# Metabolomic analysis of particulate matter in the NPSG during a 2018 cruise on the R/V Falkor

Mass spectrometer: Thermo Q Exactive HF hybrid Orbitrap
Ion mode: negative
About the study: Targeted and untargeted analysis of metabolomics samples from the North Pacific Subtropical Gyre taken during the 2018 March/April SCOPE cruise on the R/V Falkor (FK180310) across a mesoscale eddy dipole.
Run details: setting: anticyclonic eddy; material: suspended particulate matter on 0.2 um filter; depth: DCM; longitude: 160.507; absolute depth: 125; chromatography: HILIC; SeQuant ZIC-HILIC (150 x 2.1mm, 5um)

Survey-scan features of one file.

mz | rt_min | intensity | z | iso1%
624.661 | 9.28 | 2.9e4 | - | -
661.994 | 9.28 | 2.7e4 | - | -
728.672 | 9.28 | 2.5e4 | 3 | 104
439.484 | 9.28 | 2.4e4 | - | -
874.673 | 9.28 | 2.3e4 | - | -
572.990 | 9.28 | 2.3e4 | - | -
702.505 | 9.28 | 2.0e4 | - | -
479.993 | 9.28 | 2.0e4 | - | -
811.503 | 9.28 | 1.9e4 | - | -
276.479 | 9.28 | 1.8e4 | - | -
78.918 | 9.29 | 4.7e5 | - | -
123.948 | 9.29 | 2.8e5 | - | -
328.485 | 9.29 | 2.0e5 | - | -
301.983 | 9.29 | 2.0e5 | - | -
330.482 | 9.29 | 2.0e5 | - | -
327.486 | 9.29 | 1.1e5 | - | -
693.336 | 9.29 | 1.1e5 | 1 | 30
409.986 | 9.29 | 1.1e5 | - | -
250.976 | 9.29 | 1.1e5 | - | -
463.988 | 9.29 | 1.1e5 | - | -
246.982 | 9.29 | 1.0e5 | - | -
489.491 | 9.29 | 9.8e4 | - | -
299.986 | 9.29 | 9.4e4 | - | -
497.660 | 9.29 | 9.3e4 | - | -
127.942 | 9.29 | 8.3e4 | - | -
800.675 | 9.29 | 6.5e4 | - | -
730.003 | 9.29 | 6.3e4 | - | -
783.672 | 9.29 | 5.9e4 | 3 | 115
730.671 | 9.29 | 5.7e4 | 3 | 84
513.996 | 9.29 | 5.2e4 | - | -
542.495 | 9.29 | 4.9e4 | - | -
642.331 | 9.29 | 4.8e4 | - | -
837.508 | 9.29 | 4.5e4 | - | -
445.322 | 9.29 | 4.3e4 | - | -
819.672 | 9.29 | 4.3e4 | - | -
676.335 | 9.29 | 4.2e4 | - | -
302.981 | 9.29 | 4.2e4 | - | -
446.653 | 9.29 | 4.1e4 | - | -
698.661 | 9.29 | 4.0e4 | - | -
444.656 | 9.29 | 3.9e4 | - | -
544.491 | 9.29 | 3.6e4 | - | -
428.985 | 9.29 | 3.5e4 | - | -
326.488 | 9.29 | 3.4e4 | - | -
541.496 | 9.29 | 3.3e4 | - | -
426.988 | 9.29 | 3.2e4 | - | -
445.987 | 9.29 | 3.1e4 | - | -
82.953 | 9.29 | 3.1e4 | - | -
300.984 | 9.29 | 2.6e4 | - | -
691.339 | 9.29 | 2.6e4 | - | -
650.498 | 9.29 | 2.5e4 | - | -
693.670 | 9.29 | 2.5e4 | - | -
215.009 | 9.29 | 2.5e4 | - | -
462.324 | 9.29 | 2.0e4 | - | -
130.966 | 9.29 | 1.6e4 | - | -
694.668 | 9.31 | 1.7e5 | - | -
500.323 | 9.31 | 9.5e4 | - | -
660.664 | 9.31 | 8.3e4 | - | -
411.984 | 9.31 | 8.2e4 | - | -
801.339 | 9.31 | 7.5e4 | - | -
595.498 | 9.31 | 7.5e4 | - | -
383.485 | 9.31 | 7.1e4 | - | -
491.489 | 9.31 | 7.0e4 | - | -
641.665 | 9.31 | 7.0e4 | - | -
435.490 | 9.31 | 6.4e4 | - | -
640.999 | 9.31 | 6.3e4 | - | -
146.966 | 9.31 | 5.4e4 | - | -
639.667 | 9.31 | 5.2e4 | - | -
552.660 | 9.31 | 4.9e4 | - | -
381.488 | 9.31 | 4.9e4 | - | -
438.485 | 9.31 | 4.3e4 | - | -
656.670 | 9.31 | 3.9e4 | - | -
704.501 | 9.31 | 3.8e4 | - | -
571.992 | 9.31 | 3.7e4 | - | -
873.342 | 9.31 | 3.7e4 | - | -
639.001 | 9.31 | 3.3e4 | - | -
821.670 | 9.31 | 3.3e4 | - | -
836.509 | 9.31 | 3.0e4 | - | -
764.673 | 9.31 | 2.9e4 | - | -
551.328 | 9.31 | 2.9e4 | - | -
644.326 | 9.31 | 2.7e4 | - | -
519.322 | 9.31 | 2.4e4 | - | -
699.329 | 9.31 | 2.1e4 | - | -
130.503 | 9.31 | 2.0e4 | - | -
627.992 | 9.31 | 2.0e4 | - | -
764.008 | 9.31 | 1.9e4 | - | -
62.013 | 9.31 | 1.5e4 | - | -
121.043 | 9.31 | 1.5e4 | - | -
63.991 | 9.33 | 1.0e5 | - | -
460.993 | 9.33 | 1.0e5 | - | -
623.997 | 9.33 | 9.4e4 | 1 | 60
675.004 | 9.33 | 5.5e4 | - | -
640.333 | 9.33 | 4.8e4 | - | -
465.985 | 9.33 | 4.7e4 | - | -
516.659 | 9.33 | 4.6e4 | 3 | 141
819.008 | 9.33 | 4.1e4 | - | -
675.668 | 9.33 | 4.1e4 | - | -
766.005 | 9.33 | 3.9e4 | - | -
800.008 | 9.33 | 3.4e4 | - | -
757.504 | 9.33 | 3.0e4 | - | -
758.501 | 9.33 | 2.9e4 | - | -
128.814 | 9.33 | 2.7e4 | - | -
333.478 | 9.33 | 2.1e4 | - | -
128.998 | 9.34 | 1.2e5 | - | -
803.337 | 9.34 | 6.7e4 | - | -
434.491 | 9.34 | 3.6e4 | - | -
606.329 | 9.34 | 3.5e4 | - | -
515.327 | 9.34 | 2.7e4 | - | -
349.996 | 9.34 | 2.6e4 | - | -
130.809 | 9.34 | 2.3e4 | - | -
61.961 | 9.34 | 2.1e4 | - | -
182.002 | 9.34 | 2.1e4 | - | -
130.995 | 9.36 | 6.7e4 | - | -
62.984 | 9.36 | 5.2e4 | - | -
128.968 | 9.36 | 1.7e4 | - | -
237.002 | 9.37 | 2.6e4 | - | -
317.161 | 9.37 | 1.9e4 | - | -
350.995 | 9.37 | 1.9e4 | - | -
78.918 | 9.39 | 5.0e5 | - | -
184.007 | 9.39 | 5.8e4 | - | -
112.984 | 9.39 | 5.8e4 | - | -
93.922 | 9.39 | 2.1e4 | - | -
117.055 | 9.40 | 2.2e4 | - | -
148.863 | 9.43 | 3.0e5 | - | -
60.869 | 9.45 | 4.7e4 | - | -
128.515 | 9.45 | 3.3e4 | - | -
135.029 | 9.45 | 2.7e4 | - | -
164.839 | 9.45 | 2.0e4 | - | -
88.039 | 9.45 | 1.8e4 | - | -
115.920 | 9.48 | 4.3e4 | - | -
124.006 | 9.50 | 1.7e5 | - | -
135.883 | 9.50 | 1.5e5 | - | -
68.013 | 9.50 | 4.3e4 | - | -
130.503 | 9.50 | 3.6e4 | - | -
198.934 | 9.50 | 2.1e4 | - | -
94.979 | 9.51 | 4.1e5 | - | -
158.908 | 9.53 | 9.8e4 | - | -
246.057 | 9.53 | 7.1e4 | - | -
172.062 | 9.53 | 2.6e4 | - | -
126.903 | 9.54 | 3.8e5 | - | -
112.998 | 9.54 | 6.3e4 | - | -
200.951 | 9.54 | 2.8e4 | - | -
199.805 | 9.56 | 5.0e5 | - | -
114.919 | 9.56 | 4.8e5 | - | -
150.886 | 9.56 | 2.2e5 | - | -
155.058 | 9.56 | 2.0e5 | - | -
152.883 | 9.56 | 1.9e5 | - | -
268.801 | 9.56 | 9.7e4 | - | -
110.933 | 9.56 | 7.8e4 | - | -
237.124 | 9.56 | 5.5e4 | - | -
216.856 | 9.56 | 5.4e4 | - | -
270.798 | 9.56 | 5.0e4 | - | -
204.825 | 9.56 | 4.9e4 | - | -
264.781 | 9.56 | 4.3e4 | - | -
202.828 | 9.56 | 4.1e4 | - | -
265.016 | 9.56 | 4.0e4 | - | -
131.274 | 9.56 | 3.7e4 | - | -
252.942 | 9.57 | 1.5e5 | - | -
60.983 | 9.57 | 1.5e5 | - | -
136.880 | 9.57 | 1.5e5 | - | -
186.850 | 9.57 | 8.2e4 | - | -
168.884 | 9.57 | 7.4e4 | - | -
88.003 | 9.57 | 5.0e4 | - | -
116.917 | 9.57 | 4.9e4 | - | -
312.909 | 9.59 | 4.8e5 | - | -
222.815 | 9.59 | 4.7e5 | - | -
208.934 | 9.59 | 3.5e5 | - | -
188.879 | 9.59 | 3.3e5 | 1 | 18
330.919 | 9.59 | 2.9e5 | 1 | 24
186.882 | 9.59 | 2.8e5 | 1 | 18
170.913 | 9.59 | 2.3e5 | - | -
168.916 | 9.59 | 2.3e5 | - | -
208.843 | 9.59 | 1.9e5 | - | -
258.921 | 9.59 | 1.8e5 | - | -
204.848 | 9.59 | 1.7e5 | - | -
214.859 | 9.59 | 1.6e5 | - | -
188.847 | 9.59 | 1.6e5 | - | -
314.906 | 9.59 | 1.5e5 | - | -
313.908 | 9.59 | 1.1e5 | - | -
286.912 | 9.59 | 1.1e5 | - | -
232.925 | 9.59 | 1.0e5 | - | -
212.862 | 9.59 | 1.0e5 | - | -
254.939 | 9.59 | 9.7e4 | - | -
311.912 | 9.59 | 9.2e4 | - | -
336.899 | 9.59 | 8.2e4 | - | -
169.917 | 9.59 | 7.4e4 | - | -
292.073 | 9.59 | 6.6e4 | - | -
329.923 | 9.59 | 5.9e4 | - | -
234.931 | 9.59 | 5.7e4 | - | -
172.910 | 9.59 | 5.6e4 | - | -
228.806 | 9.60 | 3.5e5 | - | -
206.846 | 9.60 | 3.4e5 | - | -
159.905 | 9.60 | 1.9e5 | - | -
210.841 | 9.60 | 8.1e4 | - | -
60.956 | 9.60 | 7.1e4 | - | -
96.953 | 9.60 | 6.2e4 | - | -
184.894 | 9.60 | 5.1e4 | - | -
134.864 | 9.62 | 5.7e5 | - | -
136.862 | 9.62 | 2.9e5 | - | -
108.936 | 9.62 | 2.3e5 | - | -
210.931 | 9.62 | 2.0e5 | - | -
134.894 | 9.62 | 1.3e5 | - | -
60.869 | 9.64 | 2.5e5 | - | -
150.950 | 9.64 | 2.4e5 | - | -
168.836 | 9.64 | 1.4e5 | - | -
172.830 | 9.64 | 1.2e5 | - | -
169.833 | 9.65 | 5.1e5 | - | -
167.836 | 9.65 | 3.8e5 | - | -
60.967 | 9.65 | 3.4e5 | - | -
171.831 | 9.65 | 2.3e5 | - | -
170.833 | 9.65 | 1.5e5 | - | -
152.947 | 9.65 | 1.1e5 | - | -
103.039 | 9.65 | 9.4e4 | - | -
136.891 | 9.65 | 5.6e4 | - | -
95.024 | 9.67 | 1.3e5 | - | -
227.328 | 9.67 | 1.2e5 | - | -
247.082 | 9.67 | 7.0e4 | - | -
235.082 | 9.67 | 5.5e4 | - | -
60.983 | 9.68 | 6.0e5 | - | -
132.983 | 9.68 | 5.1e5 | - | -
98.973 | 9.68 | 9.8e4 | - | -
182.964 | 9.68 | 5.8e4 | - | -
99.044 | 9.70 | 2.5e5 | - | -
263.114 | 9.70 | 1.4e5 | - | -
249.098 | 9.70 | 1.2e5 | - | -
157.015 | 9.70 | 8.2e4 | - | -
131.035 | 9.71 | 2.0e5 | - | -
60.957 | 9.71 | 1.7e5 | - | -
60.974 | 9.71 | 1.3e5 | - | -
144.056 | 9.71 | 9.5e4 | - | -
121.040 | 9.71 | 8.7e4 | - | -
190.942 | 9.71 | 8.1e4 | - | -
116.024 | 9.71 | 7.4e4 | - | -
173.082 | 9.73 | 1.7e5 | - | -
61.009 | 9.73 | 1.4e5 | - | -
60.979 | 9.73 | 1.2e5 | - | -
171.102 | 9.73 | 8.1e4 | - | -
261.098 | 9.73 | 6.5e4 | - | -
60.870 | 9.74 | 4.2e5 | - | -
231.087 | 9.74 | 2.4e5 | - | -
203.056 | 9.74 | 1.1e5 | - | -
275.114 | 9.74 | 9.3e4 | - | -
142.962 | 9.74 | 7.6e4 | - | -
128.031 | 9.76 | 4.9e5 | - | -
66.009 | 9.76 | 1.5e5 | - | -
90.009 | 9.76 | 1.1e5 | - | -
147.067 | 9.76 | 9.9e4 | - | -
61.009 | 9.76 | 9.9e4 | - | -
126.002 | 9.76 | 8.8e4 | - | -
198.078 | 9.76 | 8.0e4 | - | -
127.896 | 9.76 | 7.5e4 | - | -
256.947 | 9.76 | 7.4e4 | - | -
256.236 | 9.77 | 6.1e4 | - | -
92.024 | 9.80 | 2.9e5 | - | -
65.013 | 9.80 | 2.7e5 | - | -
68.013 | 9.80 | 2.7e5 | - | -
122.035 | 9.80 | 1.9e5 | - | -
123.055 | 9.80 | 1.9e5 | - | -
65.997 | 9.80 | 1.4e5 | - | -
71.013 | 9.80 | 1.2e5 | - | -
149.046 | 9.80 | 1.1e5 | - | -
317.161 | 9.80 | 8.9e4 | - | -
125.035 | 9.80 | 7.5e4 | - | -
103.998 | 9.80 | 5.5e4 | - | -
60.870 | 9.82 | 4.4e5 | - | -
120.056 | 9.82 | 2.7e5 | - | -
127.039 | 9.82 | 2.4e5 | - | -
137.035 | 9.82 | 1.3e5 | - | -
136.076 | 9.82 | 7.3e4 | - | -
346.872 | 9.83 | 4.9e5 | - | -
136.862 | 9.83 | 4.5e5 | - | -
348.870 | 9.83 | 3.8e5 | - | -
61.017 | 9.83 | 3.4e5 | - | -
198.924 | 9.83 | 2.7e5 | - | -
61.027 | 9.83 | 2.1e5 | - | -
227.326 | 9.83 | 1.6e5 | - | -
246.930 | 9.83 | 1.4e5 | - | -
123.901 | 9.85 | 4.6e5 | - | -
61.017 | 9.85 | 4.4e5 | - | -
187.097 | 9.85 | 1.6e5 | - | -
122.966 | 9.87 | 6.2e5 | - | -
80.011 | 9.87 | 3.6e5 | - | -
61.004 | 9.87 | 2.2e5 | - | -
76.958 | 9.87 | 2.1e5 | - | -
203.092 | 9.87 | 2.0e5 | - | -
144.974 | 9.87 | 1.4e5 | - | -
103.039 | 9.87 | 1.1e5 | - | -
132.951 | 9.87 | 8.7e4 | - | -
113.060 | 9.88 | 1.0e5 | - | -
114.935 | 9.90 | 2.8e5 | - | -
219.087 | 9.91 | 2.6e5 | - | -
189.077 | 9.91 | 2.1e5 | - | -
61.010 | 9.91 | 1.6e5 | - | -
89.023 | 9.91 | 1.5e5 | - | -
60.974 | 9.91 | 1.4e5 | - | -
307.140 | 9.93 | 9.3e4 | - | -
115.003 | 9.94 | 2.5e5 | - | -
145.061 | 9.94 | 2.3e5 | - | -
259.119 | 9.94 | 2.1e5 | - | -
245.103 | 9.94 | 1.5e5 | - | -
267.072 | 9.94 | 1.3e5 | - | -
217.108 | 9.94 | 1.2e5 | - | -
155.071 | 9.97 | 8.9e4 | - | -
125.035 | 9.97 | 8.8e4 | - | -
143.070 | 9.99 | 3.1e5 | - | -
111.019 | 10.00 | 1.0e5 | - | -
61.027 | 10.02 | 2.2e5 | - | -
138.019 | 10.02 | 7.7e4 | - | -
227.323 | 10.03 | 1.4e5 | - | -
375.132 | 10.03 | 1.1e5 | - | -
101.034 | 10.03 | 1.1e5 | - | -
135.944 | 10.03 | 1.0e5 | - | -
198.955 | 10.03 | 7.5e4 | - | -
136.862 | 10.03 | 7.4e4 | - | -
352.146 | 10.05 | 2.9e5 | - | -
341.109 | 10.05 | 2.1e5 | - | -
333.156 | 10.05 | 1.1e5 | - | -
185.082 | 10.06 | 1.9e5 | - | -
391.123 | 10.06 | 1.8e5 | - | -
375.119 | 10.06 | 1.3e5 | - | -
201.113 | 10.06 | 1.1e5 | - | -
388.123 | 10.06 | 8.2e4 | - | -
389.126 | 10.08 | 4.1e5 | - | -
101.023 | 10.08 | 1.4e5 | - | -
153.018 | 10.08 | 1.1e5 | - | -
256.947 | 10.10 | 7.1e4 | - | -
60.967 | 10.11 | 5.2e5 | - | -
135.970 | 10.11 | 2.7e5 | - | -
61.017 | 10.11 | 2.7e5 | - | -
215.092 | 10.11 | 2.1e5 | - | -
60.974 | 10.11 | 1.6e5 | - | -
180.029 | 10.11 | 7.6e4 | - | -
82.029 | 10.13 | 2.4e5 | - | -
124.051 | 10.13 | 1.6e5 | - | -
84.008 | 10.13 | 1.4e5 | - | -
100.039 | 10.13 | 1.2e5 | - | -
183.067 | 10.13 | 7.6e4 | - | -
145.050 | 10.14 | 5.9e5 | - | -
165.019 | 10.14 | 5.2e5 | - | -
136.051 | 10.14 | 4.6e5 | - | -
148.051 | 10.14 | 4.4e5 | - | -
134.035 | 10.14 | 3.0e5 | - | -
82.040 | 10.14 | 2.8e5 | - | -
81.045 | 10.14 | 2.3e5 | - | -
150.066 | 10.14 | 2.2e5 | - | -
122.035 | 10.14 | 2.1e5 | - | -
186.078 | 10.14 | 2.0e5 | - | -
177.077 | 10.14 | 1.9e5 | - | -
198.078 | 10.14 | 1.7e5 | - | -
172.062 | 10.14 | 1.6e5 | - | -
138.066 | 10.14 | 1.3e5 | - | -
216.089 | 10.14 | 1.1e5 | - | -
108.019 | 10.14 | 1.1e5 | - | -
261.098 | 10.14 | 1.0e5 | - | -
96.008 | 10.14 | 1.0e5 | - | -
171.138 | 10.14 | 9.7e4 | - | -
210.078 | 10.14 | 8.8e4 | - | -
125.060 | 10.14 | 7.4e4 | - | -
159.066 | 10.16 | 3.9e5 | - | -
121.051 | 10.16 | 3.6e5 | - | -
121.028 | 10.16 | 3.4e5 | - | -
163.062 | 10.16 | 3.3e5 | - | -
171.067 | 10.16 | 3.0e5 | - | -
101.060 | 10.16 | 1.9e5 | - | -
201.077 | 10.16 | 1.8e5 | - | -
114.019 | 10.16 | 1.4e5 | - | -
144.056 | 10.16 | 1.4e5 | - | -
97.040 | 10.16 | 8.3e4 | - | -
229.108 | 10.16 | 7.9e4 | - | -
162.048 | 10.16 | 7.2e4 | - | -
91.029 | 10.17 | 5.0e5 | - | -
60.870 | 10.17 | 4.9e5 | - | -
187.061 | 10.17 | 2.1e5 | - | -
317.161 | 10.17 | 1.1e5 | - | -
249.977 | 10.19 | 4.5e5 | - | -
105.045 | 10.19 | 3.7e5 | - | -
123.055 | 10.19 | 2.7e5 | - | -
107.043 | 10.19 | 2.6e5 | - | -
107.024 | 10.19 | 2.2e5 | - | -
110.035 | 10.19 | 2.1e5 | - | -
65.997 | 10.19 | 2.0e5 | - | -
143.107 | 10.19 | 1.8e5 | - | -
147.067 | 10.19 | 1.8e5 | - | -
95.024 | 10.19 | 1.7e5 | - | -
96.911 | 10.19 | 1.5e5 | - | -
149.994 | 10.19 | 1.3e5 | - | -
115.075 | 10.20 | 3.5e5 | - | -
129.055 | 10.20 | 3.0e5 | - | -
75.008 | 10.20 | 1.7e5 | - | -
71.013 | 10.20 | 1.1e5 | - | -
87.044 | 10.22 | 2.7e5 | - | -
289.130 | 10.22 | 2.0e5 | - | -
263.114 | 10.22 | 1.2e5 | - | -
275.114 | 10.22 | 1.1e5 | - | -
283.264 | 10.23 | 3.4e5 | - | -
227.327 | 10.23 | 1.5e5 | - | -
85.028 | 10.25 | 2.9e5 | - | -
83.049 | 10.25 | 1.1e5 | - | -
129.018 | 10.26 | 5.8e5 | - | -
185.154 | 10.26 | 6.5e4 | - | -
61.002 | 10.28 | 5.5e5 | - | -
